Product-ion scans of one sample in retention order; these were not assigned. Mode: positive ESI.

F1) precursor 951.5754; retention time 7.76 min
951.577[100.00]
949.599[3.13]
947.678[2.37]
926.516[2.25]
754.870[2.60]
657.514[2.48]
533.374[2.48]
489.333[2.07]
446.321[2.19]
445.310[2.25]
374.367[2.13]
320.860[2.31]
274.969[2.07]
265.964[2.07]

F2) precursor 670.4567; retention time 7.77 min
670.458[100.00]
668.482[2.99]
667.522[1.84]
667.418[3.07]
667.385[1.76]
667.110[2.11]
659.465[3.41]
554.267[1.50]
545.839[1.50]
365.130[2.68]
215.147[2.38]
186.129[1.84]
117.091[3.11]
99.120[1.50]

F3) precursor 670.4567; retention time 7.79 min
670.457[100.00]
668.486[4.06]
668.187[0.97]
667.975[2.68]
667.876[1.04]
667.520[2.00]
659.981[2.37]
659.467[1.52]
644.705[0.99]
215.143[1.83]
206.140[1.01]
186.123[1.86]
175.133[1.35]
117.091[2.08]

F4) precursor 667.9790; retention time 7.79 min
667.979[55.18]
666.437[63.43]
665.445[100.00]
659.455[34.47]
621.422[33.79]
447.297[35.86]
365.137[33.11]
313.197[45.51]
273.185[39.99]
244.164[53.12]
215.148[45.51]
186.123[79.30]
175.130[39.31]
117.091[85.50]

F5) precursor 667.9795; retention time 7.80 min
667.980[100.00]
666.440[40.39]
665.417[74.98]
621.419[53.19]
390.256[30.77]
389.278[44.23]
365.142[52.55]
331.214[30.13]
273.188[71.18]
215.151[53.19]
186.128[42.30]
184.889[35.88]
175.130[83.95]
117.088[73.05]

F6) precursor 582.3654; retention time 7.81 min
582.367[100.00]
580.427[7.28]
579.890[6.33]
579.424[3.80]
559.858[3.80]
559.375[8.54]
553.369[4.22]
418.258[4.75]
325.202[5.06]
217.089[3.80]
200.121[3.59]
184.891[6.33]
101.061[4.96]
87.044[8.54]

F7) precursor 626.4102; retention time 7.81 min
626.411[100.00]
624.630[3.69]
624.575[2.93]
623.338[7.21]
387.253[3.02]
371.240[3.10]
352.882[4.19]
261.105[3.27]
255.155[2.68]
235.164[4.19]
214.142[3.19]
158.965[4.28]
90.977[2.93]
87.045[8.04]

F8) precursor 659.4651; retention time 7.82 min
505.337[16.63]
447.283[17.86]
389.257[16.08]
273.188[31.32]
244.166[46.02]
233.174[23.07]
215.145[58.64]
186.124[58.25]
175.134[52.05]
157.104[25.27]
117.091[100.00]
101.097[24.04]
99.081[22.39]
81.031[29.81]

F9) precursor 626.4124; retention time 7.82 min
626.411[100.00]
624.699[3.68]
624.436[2.86]
623.437[3.81]
623.037[2.73]
615.419[2.93]
603.907[3.68]
574.421[2.73]
515.341[2.93]
505.330[3.13]
293.725[3.54]
272.183[2.93]
216.924[3.54]
87.043[4.70]

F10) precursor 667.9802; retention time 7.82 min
665.444[100.00]
621.422[32.57]
503.330[25.22]
476.333[27.99]
371.245[22.48]
331.234[32.57]
325.206[22.01]
273.185[23.40]
244.167[32.57]
226.960[22.48]
215.141[52.74]
186.122[25.69]
175.131[28.89]
117.092[78.89]

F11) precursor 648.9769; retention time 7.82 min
647.474[5.62]
647.427[10.60]
646.781[4.67]
645.483[8.48]
338.113[17.18]
337.106[100.00]
233.174[6.89]
209.062[4.56]
204.158[6.26]
175.135[14.00]
157.127[6.57]
117.092[20.04]
101.097[9.55]
99.081[5.73]

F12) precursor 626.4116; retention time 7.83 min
626.411[100.00]
624.626[3.61]
623.936[3.53]
623.851[3.01]
615.433[3.21]
420.877[2.04]
389.276[2.93]
287.186[2.20]
258.162[3.29]
203.132[1.92]
186.125[3.25]
175.137[2.29]
117.089[2.53]
102.099[2.20]

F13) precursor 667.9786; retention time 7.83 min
667.980[100.00]
665.428[45.41]
447.298[30.69]
365.136[37.06]
331.224[46.22]
302.203[52.98]
291.222[33.06]
273.183[39.84]
244.165[68.95]
215.144[53.81]
186.122[56.59]
175.127[31.86]
157.102[33.86]
117.090[50.20]

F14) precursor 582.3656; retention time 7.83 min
582.368[100.00]
580.389[7.03]
579.901[4.72]
579.464[4.51]
579.372[4.09]
565.342[3.67]
559.371[7.24]
539.991[4.62]
466.307[3.57]
461.299[4.30]
443.283[3.57]
264.923[4.41]
226.949[3.88]
87.043[12.38]

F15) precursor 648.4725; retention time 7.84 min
646.489[5.09]
645.481[8.94]
338.107[14.76]
337.105[100.00]
309.207[5.93]
291.219[4.78]
233.172[7.38]
226.954[4.99]
175.132[19.96]
166.128[4.05]
137.104[6.24]
117.091[20.28]
108.086[8.84]

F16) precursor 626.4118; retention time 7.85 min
626.412[100.00]
624.414[3.07]
623.931[3.21]
623.871[1.97]
623.409[1.97]
623.175[2.57]
604.414[2.06]
603.409[3.35]
598.987[1.88]
507.335[1.93]
261.109[3.12]
203.132[5.51]
200.120[3.58]
87.044[2.98]

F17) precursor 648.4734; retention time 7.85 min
646.418[9.70]
645.503[7.31]
645.426[5.23]
612.412[6.22]
564.360[5.12]
338.107[11.23]
337.104[100.00]
262.705[5.56]
262.187[5.12]
233.149[6.11]
175.133[14.06]
117.090[20.29]
99.080[5.67]
87.047[6.32]

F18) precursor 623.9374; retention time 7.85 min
623.932[100.00]
622.402[54.44]
622.024[61.13]
621.419[70.02]
620.376[48.88]
373.864[54.44]
337.091[46.66]
287.184[55.57]
229.085[42.21]
226.948[58.89]
200.946[43.33]
200.125[53.32]
145.082[50.00]
90.975[51.12]

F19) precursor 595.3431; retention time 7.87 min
595.350[100.00]
593.371[11.21]
593.329[17.99]
592.902[11.68]
465.200[11.68]
325.024[8.18]
310.312[7.01]
282.284[7.01]
252.876[13.55]
234.052[7.95]
213.055[7.71]
190.923[8.41]
176.132[6.54]
95.051[6.77]

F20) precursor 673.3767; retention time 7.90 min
673.370[10.79]
671.459[34.62]
670.958[91.11]
670.457[100.00]
670.395[8.87]
669.950[20.64]
669.451[7.14]

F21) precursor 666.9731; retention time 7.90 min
666.966[100.00]
665.455[64.01]
664.463[67.53]
663.940[37.72]
663.453[57.91]
659.480[48.24]
505.347[40.36]
365.135[42.99]
331.219[53.52]
226.961[40.36]
215.139[94.73]
214.134[46.48]
87.044[38.60]
81.030[50.00]

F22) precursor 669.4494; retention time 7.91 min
669.449[100.00]
667.466[4.71]
667.092[2.43]
666.976[4.48]
666.745[2.16]
407.206[2.39]
389.270[2.20]
365.135[3.67]
325.199[2.59]
301.195[2.89]
244.160[2.16]
186.124[3.78]
156.095[2.51]
81.031[2.12]

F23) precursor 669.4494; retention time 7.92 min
669.449[100.00]
667.895[2.46]
667.492[3.43]
667.078[3.15]
666.963[3.29]
633.420[1.89]
621.411[2.29]
447.297[3.26]
387.235[1.92]
365.135[1.80]
313.209[2.00]
226.949[3.18]
185.114[3.78]
115.073[2.78]

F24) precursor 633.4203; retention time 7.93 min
633.420[100.00]
631.837[6.51]
631.472[12.15]
631.425[12.59]
631.390[6.94]
618.328[6.51]
608.984[8.03]
533.371[8.46]
508.303[7.59]
430.916[6.51]
362.923[16.49]
328.815[6.29]
226.956[17.57]
179.162[6.73]

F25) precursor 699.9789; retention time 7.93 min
699.981[100.00]
698.460[15.95]
697.485[11.60]
670.455[13.87]
670.391[13.66]
669.443[15.95]
663.467[8.69]
632.991[8.69]
430.907[7.66]
362.930[10.15]
338.108[8.69]
337.104[14.50]
254.898[10.15]
226.955[12.21]

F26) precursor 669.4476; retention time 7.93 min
669.449[100.00]
667.481[3.00]
667.423[1.42]
667.101[1.77]
667.075[1.63]
666.963[3.24]
666.749[3.97]
652.071[1.53]
407.201[1.39]
329.198[1.74]
325.207[1.39]
214.138[2.33]
115.073[1.45]
101.097[1.82]

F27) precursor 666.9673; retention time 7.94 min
666.975[100.00]
665.449[76.42]
664.454[40.58]
663.901[48.12]
663.441[73.58]
607.325[34.91]
365.131[46.22]
312.293[39.62]
311.288[39.62]
273.190[84.91]
272.179[34.91]
243.160[45.29]
184.892[35.84]
89.060[65.09]

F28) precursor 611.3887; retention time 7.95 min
611.388[100.00]
609.745[7.89]
609.409[17.36]
608.909[10.00]
608.411[8.07]
593.426[5.79]
591.390[6.32]
352.901[7.02]
338.111[5.79]
200.950[7.89]
151.117[5.79]
117.087[5.09]
99.034[5.09]
87.044[11.58]

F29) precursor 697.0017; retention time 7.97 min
696.994[31.08]
694.444[33.67]
689.001[26.42]
459.320[23.83]
389.234[31.62]
360.252[23.32]
311.292[23.83]
233.173[31.62]
215.146[42.99]
186.125[37.82]
175.132[56.98]
118.097[24.35]
117.091[100.00]
81.031[28.49]

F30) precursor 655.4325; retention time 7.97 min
655.434[100.00]
653.428[11.21]
652.954[8.40]
652.747[8.40]
652.409[10.17]
652.077[10.69]
616.626[4.25]
585.415[6.43]
505.333[4.88]
338.107[31.42]
337.111[23.75]
229.151[4.15]
115.077[7.99]
87.043[4.98]

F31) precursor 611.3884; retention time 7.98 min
611.389[100.00]
609.400[7.78]
608.906[8.36]
608.715[2.88]
608.400[4.55]
608.043[3.81]
588.388[3.61]
404.917[4.74]
355.276[2.02]
337.100[3.42]
203.128[2.18]
200.124[3.38]
117.092[2.64]
87.044[4.16]

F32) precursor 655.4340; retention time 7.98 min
655.432[100.00]
653.458[9.02]
652.748[8.15]
652.409[10.39]
652.076[3.90]
632.434[6.06]
340.114[3.46]
339.111[3.68]
338.106[21.00]
337.104[18.69]
215.153[3.53]
200.119[6.06]
99.081[3.53]
90.978[3.39]

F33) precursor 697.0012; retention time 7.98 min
697.002[100.00]
694.368[27.81]
602.843[24.60]
429.281[37.43]
371.250[35.30]
337.117[40.65]
337.070[25.66]
331.200[36.89]
273.183[85.55]
186.125[30.49]
175.127[28.34]
158.961[33.69]
118.097[31.01]
117.092[82.37]

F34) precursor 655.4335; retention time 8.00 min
655.434[100.00]
653.438[6.26]
653.078[4.24]
652.955[5.00]
652.076[5.44]
632.925[3.26]
632.426[4.46]
585.424[3.97]
353.235[3.05]
339.112[3.37]
338.108[14.73]
337.100[11.47]
185.119[3.86]
87.045[7.45]

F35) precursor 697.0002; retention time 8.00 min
697.002[100.00]
695.472[20.48]
689.004[21.84]
679.467[20.48]
331.230[20.14]
302.713[20.48]
302.207[34.47]
244.169[41.65]
233.172[20.83]
215.141[45.39]
186.119[27.29]
175.131[36.87]
157.100[25.59]
117.092[44.36]

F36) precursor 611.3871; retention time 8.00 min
611.388[100.00]
609.462[3.55]
609.418[5.21]
609.373[5.07]
608.915[7.17]
608.720[3.26]
608.380[10.42]
588.869[3.19]
588.382[6.23]
200.951[3.62]
200.124[4.71]
139.074[4.20]
87.046[11.44]
81.031[3.19]

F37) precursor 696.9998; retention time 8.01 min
697.002[100.00]
694.510[19.27]
688.989[49.10]
688.481[19.89]
626.371[18.98]
563.375[27.10]
389.248[26.81]
331.231[22.29]
302.207[31.32]
273.187[29.81]
244.164[28.32]
233.169[27.42]
175.134[26.20]
117.092[64.45]

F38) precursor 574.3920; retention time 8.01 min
574.384[100.00]
572.399[6.23]
572.362[7.03]
571.848[9.91]
571.359[11.02]
517.852[5.91]
365.133[27.95]
338.108[7.67]
337.151[6.07]
337.106[15.33]
177.107[5.91]
157.122[5.75]
127.162[6.87]
99.080[6.07]

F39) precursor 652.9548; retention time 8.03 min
652.955[4.55]
632.428[6.75]
338.112[22.23]
337.104[100.00]
302.212[4.25]
229.146[4.17]
226.948[5.01]
145.088[4.70]
87.043[9.71]

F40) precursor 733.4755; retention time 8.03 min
731.523[20.35]
731.449[41.46]
700.981[9.80]
700.482[52.78]
699.975[50.49]
699.482[100.00]
671.448[10.55]
556.865[8.80]
556.480[9.05]
421.255[14.07]
359.205[10.30]
337.104[9.30]
282.896[9.30]
90.978[9.05]

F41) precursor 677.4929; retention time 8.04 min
675.495[12.73]
675.446[16.02]
652.071[13.15]
366.140[13.76]
365.135[100.00]
338.111[13.55]
337.106[86.87]
233.174[16.83]
226.954[12.73]
195.151[20.74]
175.131[55.42]
166.128[33.89]
137.105[16.02]
117.092[39.21]

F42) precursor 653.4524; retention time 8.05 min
650.411[4.30]
338.108[23.97]
337.104[100.00]

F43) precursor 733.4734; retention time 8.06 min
731.526[21.02]
731.453[96.29]
730.975[25.76]
730.520[14.58]
700.481[64.75]
699.981[89.50]
699.478[100.00]
698.971[43.38]
698.464[25.07]
237.097[12.88]
226.951[19.67]
215.146[20.68]
175.131[16.94]
120.987[12.88]

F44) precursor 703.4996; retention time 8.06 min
701.482[5.62]
700.983[18.30]
700.482[53.52]
699.979[100.00]
699.476[20.04]

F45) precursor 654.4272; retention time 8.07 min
654.426[22.71]
652.428[5.81]
652.076[6.56]
339.109[4.39]
338.112[17.20]
337.105[100.00]
337.071[11.47]
226.957[5.73]

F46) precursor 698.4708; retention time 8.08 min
698.469[100.00]
696.500[4.49]
695.990[5.55]
688.502[3.52]
505.339[2.73]
244.168[2.94]
233.173[3.46]
226.953[2.79]
215.149[4.13]
214.132[2.82]
186.121[3.58]
175.133[4.34]
117.089[5.83]
115.076[3.10]

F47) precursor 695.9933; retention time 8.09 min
695.989[33.54]
692.471[47.36]
688.483[49.34]
621.414[53.27]
503.277[40.14]
447.287[34.20]
387.229[32.23]
291.224[58.54]
273.187[100.00]
226.952[73.05]
216.925[40.14]
175.135[56.59]
117.094[41.46]
101.096[39.48]

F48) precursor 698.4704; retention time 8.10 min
698.471[100.00]
696.492[4.36]
695.994[4.64]
688.487[2.07]
626.416[1.49]
447.292[1.51]
445.273[1.51]
389.241[1.46]
387.241[1.79]
337.104[2.53]
243.157[1.51]
185.116[2.55]
117.092[1.76]
101.095[1.63]

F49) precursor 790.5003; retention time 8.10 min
790.508[100.00]
788.540[7.45]
788.035[13.20]
787.989[9.15]
787.503[7.66]
786.535[8.94]
688.456[8.09]
438.795[8.51]
331.172[11.70]
329.232[8.30]
226.949[13.62]
184.046[8.09]
141.079[7.23]
89.063[8.09]

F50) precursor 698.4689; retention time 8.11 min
698.468[100.00]
696.493[5.55]
695.993[5.40]
695.443[1.70]
664.948[2.04]
561.352[2.20]
302.210[1.70]
244.165[1.94]
226.946[2.79]
216.148[2.40]
215.143[3.67]
214.136[2.45]
117.091[2.14]
115.075[2.27]

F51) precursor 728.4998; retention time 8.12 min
728.500[100.00]
726.507[4.14]
726.175[7.54]
726.028[5.10]
725.932[5.42]
725.479[8.29]
724.979[8.39]
714.658[5.95]
713.125[4.36]
698.961[12.43]
698.467[13.17]
389.249[4.36]
244.158[5.21]
186.129[4.57]

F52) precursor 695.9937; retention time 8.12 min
694.443[38.53]
693.473[100.00]
687.478[38.53]
561.364[43.12]
504.329[44.95]
503.293[41.28]
387.231[44.95]
337.103[51.37]
302.202[61.47]
273.188[54.15]
272.206[42.21]
243.162[72.46]
157.123[50.44]
115.075[57.81]

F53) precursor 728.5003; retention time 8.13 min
728.502[100.00]
726.516[8.24]
725.991[8.42]
725.842[3.58]
725.489[8.18]
724.975[12.18]
724.924[4.06]
724.604[8.42]
724.467[4.06]
699.468[4.30]
698.469[3.70]
505.337[4.00]
117.092[2.91]
87.045[4.06]

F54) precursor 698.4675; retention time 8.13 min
698.470[100.00]
696.496[4.48]
695.995[2.07]
695.939[2.45]
666.598[2.16]
665.606[2.71]
619.405[2.16]
447.304[2.33]
401.355[3.13]
384.330[3.05]
329.200[2.16]
185.112[3.68]
144.071[1.95]
115.076[2.07]

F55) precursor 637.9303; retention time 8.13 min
637.924[88.53]
636.409[30.74]
635.412[29.69]
634.424[25.00]
617.405[28.12]
362.932[41.67]
337.104[100.00]
325.195[85.40]
229.140[66.16]
226.952[65.09]
184.897[22.91]
176.134[19.79]
158.963[33.33]
87.042[70.31]

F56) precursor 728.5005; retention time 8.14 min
728.500[100.00]
726.617[2.33]
726.525[4.04]
726.017[11.54]
725.958[1.84]
725.617[2.67]
725.467[4.43]
724.962[9.41]
724.604[3.11]
685.436[1.86]
389.256[1.91]
273.187[2.23]
175.131[2.20]
117.091[3.09]

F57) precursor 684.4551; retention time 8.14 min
684.456[100.00]
682.477[5.02]
681.971[4.95]
681.437[4.03]
680.921[3.04]
661.953[3.32]
661.445[6.08]
337.101[4.46]
233.174[3.75]
185.117[3.68]
117.091[4.46]
115.075[5.16]
87.043[3.32]
81.032[6.72]

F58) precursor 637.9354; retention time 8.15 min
636.426[21.62]
635.450[21.62]
635.419[20.72]
617.405[40.99]
430.916[34.69]
362.928[52.25]
337.103[56.74]
226.952[43.70]
203.135[36.94]
200.126[63.96]
198.118[23.88]
158.964[51.81]
133.085[20.28]
87.043[100.00]

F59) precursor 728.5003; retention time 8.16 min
728.500[100.00]
726.523[2.62]
726.025[5.33]
725.983[2.22]
725.474[4.11]
724.968[1.91]
724.614[1.61]
718.029[1.01]
389.270[1.10]
302.211[1.10]
273.189[1.18]
186.127[1.93]
175.134[2.11]
117.093[1.10]

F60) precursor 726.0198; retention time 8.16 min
726.022[86.45]
724.469[81.20]
723.598[100.00]
723.488[24.14]
722.505[13.53]
718.026[19.63]
621.426[18.04]
447.291[24.40]
389.254[12.20]
365.137[12.20]
215.145[15.38]
175.134[13.80]
117.090[24.14]
101.096[13.53]

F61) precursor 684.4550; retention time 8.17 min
684.455[100.00]
682.482[3.42]
681.985[5.23]
681.442[4.27]
680.936[4.00]
661.941[2.04]
661.457[4.19]
503.327[1.92]
316.200[1.77]
229.146[2.69]
117.091[1.88]
101.096[2.15]
87.043[2.96]
81.032[1.85]

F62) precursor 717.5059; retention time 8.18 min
505.329[28.54]
447.280[27.34]
389.249[51.17]
331.218[24.71]
302.209[41.77]
273.188[35.89]
244.166[70.90]
233.174[45.00]
215.147[42.94]
186.125[52.93]
175.134[85.60]
117.090[100.00]
115.077[23.54]
99.079[24.71]

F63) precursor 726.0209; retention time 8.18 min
726.026[97.57]
724.461[100.00]
723.606[51.37]
718.037[14.67]
717.503[21.74]
505.338[29.63]
389.239[22.56]
331.210[17.93]
320.867[19.02]
273.190[18.48]
244.167[19.84]
184.893[18.21]
175.131[40.22]
117.093[39.94]

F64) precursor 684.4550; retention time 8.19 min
684.456[100.00]
682.484[5.51]
681.974[8.11]
681.654[1.56]
681.442[3.42]
680.948[2.94]
679.462[1.75]
661.960[2.57]
661.452[2.96]
366.140[2.09]
258.163[1.91]
229.140[2.27]
215.143[2.02]
87.041[2.00]

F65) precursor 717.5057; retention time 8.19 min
684.948[20.63]
684.457[26.93]
621.414[29.91]
505.337[26.22]
447.292[20.63]
302.206[21.15]
273.189[34.96]
244.168[51.42]
233.177[28.32]
215.145[33.57]
186.123[65.92]
175.133[66.80]
117.090[100.00]
101.097[23.95]

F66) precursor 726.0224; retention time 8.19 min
726.027[79.28]
724.464[100.00]
723.594[21.24]
679.460[21.94]
389.251[24.53]
331.227[15.55]
331.205[16.76]
313.202[19.00]
233.176[16.41]
215.144[19.17]
186.122[22.28]
175.132[35.06]
117.089[24.70]
99.082[18.30]

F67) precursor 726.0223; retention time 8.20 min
726.022[65.87]
724.470[100.00]
723.599[13.98]
723.541[13.06]
718.010[16.82]
717.503[19.79]
621.415[12.81]
563.378[19.92]
447.286[25.49]
331.230[17.20]
273.188[22.00]
244.169[24.71]
215.148[20.06]
117.091[33.50]

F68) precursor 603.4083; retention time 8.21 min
603.406[100.00]
601.449[20.62]
601.380[5.36]
601.278[4.15]
600.936[7.09]
581.485[5.62]
480.881[4.42]
409.290[4.55]
365.139[4.95]
346.803[3.88]
277.883[3.88]
242.846[5.09]
177.130[3.75]
100.084[4.55]

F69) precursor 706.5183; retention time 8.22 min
704.538[35.21]
703.967[44.38]
703.640[38.16]
703.533[93.80]
703.459[84.62]
702.956[68.65]
365.136[100.00]
233.175[87.60]
226.950[40.23]
204.155[48.83]
175.131[52.69]
137.108[27.81]
117.091[63.04]
108.086[52.98]

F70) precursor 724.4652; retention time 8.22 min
724.467[100.00]
722.589[45.95]
722.503[20.87]
721.995[21.29]
721.587[59.52]
679.452[14.56]
563.385[22.83]
505.334[14.84]
447.287[23.25]
389.254[14.99]
273.187[21.42]
244.167[13.87]
215.148[15.12]
117.093[22.55]

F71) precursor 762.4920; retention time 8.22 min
760.502[9.64]
759.530[11.60]
758.515[8.89]
745.162[6.93]
740.007[6.77]
730.023[12.65]
729.500[33.42]
729.002[100.00]
728.499[94.14]
727.467[7.68]
724.985[8.58]
337.109[7.53]
218.916[7.38]
158.961[10.24]

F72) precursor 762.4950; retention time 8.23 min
760.551[7.68]
759.516[5.04]
730.019[8.92]
729.565[6.11]
729.502[32.03]
729.004[60.94]
728.501[100.00]
728.011[5.62]
727.493[13.21]
724.961[11.23]
724.464[7.51]
556.863[5.78]
226.950[8.67]
216.921[4.87]

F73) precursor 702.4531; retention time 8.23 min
702.455[100.00]
700.477[27.44]
699.975[43.68]
699.479[19.69]
698.980[7.62]
682.593[6.75]
430.919[11.07]
365.130[17.68]
337.106[7.62]
326.234[7.33]
226.948[13.50]
166.129[10.63]
133.087[8.48]
117.090[9.91]

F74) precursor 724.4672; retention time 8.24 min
724.468[100.00]
722.585[24.21]
721.585[27.25]
563.386[15.62]
505.337[19.09]
447.292[36.23]
302.203[16.32]
273.190[24.62]
244.160[24.62]
233.172[15.62]
186.121[15.91]
117.089[18.12]
99.080[15.21]
81.031[16.60]

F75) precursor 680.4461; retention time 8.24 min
680.446[75.20]
678.434[12.01]
677.961[8.42]
677.920[9.20]
677.500[8.11]
677.402[15.44]
366.135[11.39]
365.137[100.00]
365.093[9.36]
338.110[12.32]
337.105[56.64]
337.056[7.80]
229.141[8.58]
115.080[8.73]

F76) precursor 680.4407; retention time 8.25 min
680.440[61.91]
678.483[9.46]
678.429[11.67]
677.960[11.67]
677.455[11.67]
677.408[22.97]
520.760[5.16]
388.279[6.39]
366.140[21.98]
365.136[100.00]
338.104[14.25]
337.105[45.83]
162.989[5.16]
101.065[5.65]

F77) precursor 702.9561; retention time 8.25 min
702.958[100.00]
701.432[11.31]
700.476[22.62]
699.971[43.72]
699.490[21.75]
669.927[15.15]
430.914[15.35]
291.219[11.73]
226.953[25.39]
175.134[14.07]
118.094[11.31]
117.087[16.63]
108.085[24.10]
89.062[15.15]

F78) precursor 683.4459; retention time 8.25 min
683.449[58.50]
681.560[7.27]
681.514[8.86]
681.451[53.71]
680.941[100.00]
680.445[82.28]
367.140[7.80]
366.136[21.09]
365.138[45.04]
339.113[7.27]
338.108[16.49]
337.111[13.29]
265.166[7.62]
226.951[14.37]

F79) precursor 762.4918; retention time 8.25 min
760.501[8.84]
759.534[8.57]
759.478[8.16]
759.019[10.07]
745.176[8.16]
730.001[7.89]
729.503[31.98]
729.002[76.86]
728.501[100.00]
727.990[18.64]
727.493[21.36]
724.968[8.30]
724.470[8.03]
226.954[10.21]

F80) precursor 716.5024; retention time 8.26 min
713.473[41.33]
679.462[42.38]
563.382[34.89]
447.292[45.73]
389.254[41.09]
273.188[54.00]
244.166[100.00]
215.146[57.86]
186.122[65.38]
185.117[35.91]
117.092[64.60]
115.075[40.82]
101.095[34.11]
99.080[41.09]

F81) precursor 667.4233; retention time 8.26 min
665.432[14.69]
664.973[13.75]
664.481[29.37]
646.928[17.81]
621.413[20.31]
615.383[12.50]
600.443[38.75]
599.434[100.00]
531.869[12.82]
311.292[12.19]
158.962[12.50]
88.048[12.50]
87.045[35.01]
81.031[13.44]

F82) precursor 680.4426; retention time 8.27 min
680.440[97.56]
678.460[17.40]
677.967[22.44]
677.405[14.43]
606.914[6.96]
551.305[7.31]
367.150[6.96]
366.138[46.26]
365.138[100.00]
338.110[13.22]
337.105[71.14]
226.944[7.65]
200.956[10.09]
199.065[6.96]

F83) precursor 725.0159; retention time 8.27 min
723.489[100.00]
722.495[74.68]
721.491[55.85]
717.509[62.98]
679.458[57.81]
599.436[42.23]
505.332[71.43]
447.284[60.42]
389.248[85.06]
302.207[49.36]
233.171[60.42]
157.106[55.21]
117.094[86.34]
115.075[49.36]

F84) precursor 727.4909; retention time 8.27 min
727.493[100.00]
725.510[8.01]
725.478[7.09]
724.972[12.45]
724.472[15.41]
563.374[2.69]
447.294[3.25]
302.211[2.54]
273.186[3.73]
233.174[3.27]
215.145[2.48]
175.131[3.41]
117.090[3.17]
87.043[2.76]

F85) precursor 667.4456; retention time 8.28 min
667.448[66.26]
646.429[17.26]
621.408[40.38]
601.431[34.91]
600.435[47.85]
599.427[93.70]
599.360[17.65]
337.098[18.04]
226.952[24.71]
203.123[22.35]
135.006[17.65]
133.083[22.35]
130.102[18.04]
87.045[100.00]

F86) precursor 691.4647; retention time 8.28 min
691.463[100.00]
689.781[10.67]
689.562[9.42]
689.457[15.90]
689.007[13.18]
688.936[7.74]
688.757[9.63]
688.424[8.16]
659.440[8.37]
658.947[10.25]
420.893[9.83]
337.113[8.37]
226.878[9.00]
158.959[10.46]

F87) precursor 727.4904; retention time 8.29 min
727.491[100.00]
725.515[7.17]
725.114[1.73]
724.968[6.09]
724.471[9.98]
717.531[1.54]
691.473[1.81]
505.334[1.33]
447.300[1.35]
337.105[1.52]
273.187[2.27]
214.139[1.41]
115.075[1.83]
99.080[1.62]

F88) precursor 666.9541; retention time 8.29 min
666.960[73.86]
665.443[20.17]
664.449[38.22]
663.463[36.93]
646.914[19.75]
646.429[35.64]
636.416[25.33]
599.427[52.82]
365.138[26.62]
345.227[15.03]
325.201[15.45]
287.190[16.31]
226.954[34.35]
87.044[100.00]

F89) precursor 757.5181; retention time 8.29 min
757.520[100.00]
755.572[5.27]
755.050[5.37]
754.495[4.98]
747.021[6.45]
728.503[4.59]
727.996[9.96]
724.967[11.04]
713.486[4.59]
366.146[4.30]
233.177[5.27]
226.951[9.67]
158.954[6.93]
87.043[4.20]

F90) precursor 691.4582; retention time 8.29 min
691.462[100.00]
689.466[8.92]
689.424[9.64]
658.920[12.05]
624.853[8.19]
485.763[9.16]
422.259[8.67]
303.706[8.19]
235.157[7.71]
226.950[25.78]
216.902[8.19]
200.961[9.16]
117.096[11.08]
115.076[7.71]

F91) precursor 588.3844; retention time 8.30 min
588.382[100.00]
586.427[8.86]
585.427[7.24]
584.955[4.73]
555.356[4.87]
337.097[4.87]
310.313[6.65]
295.224[5.32]
287.154[4.73]
272.874[6.05]
210.045[5.02]
206.139[6.05]
131.073[5.32]
99.080[6.50]

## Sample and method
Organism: Homo sapiens
Mass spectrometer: maXis
Material: feces
Data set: Danone fermentation study
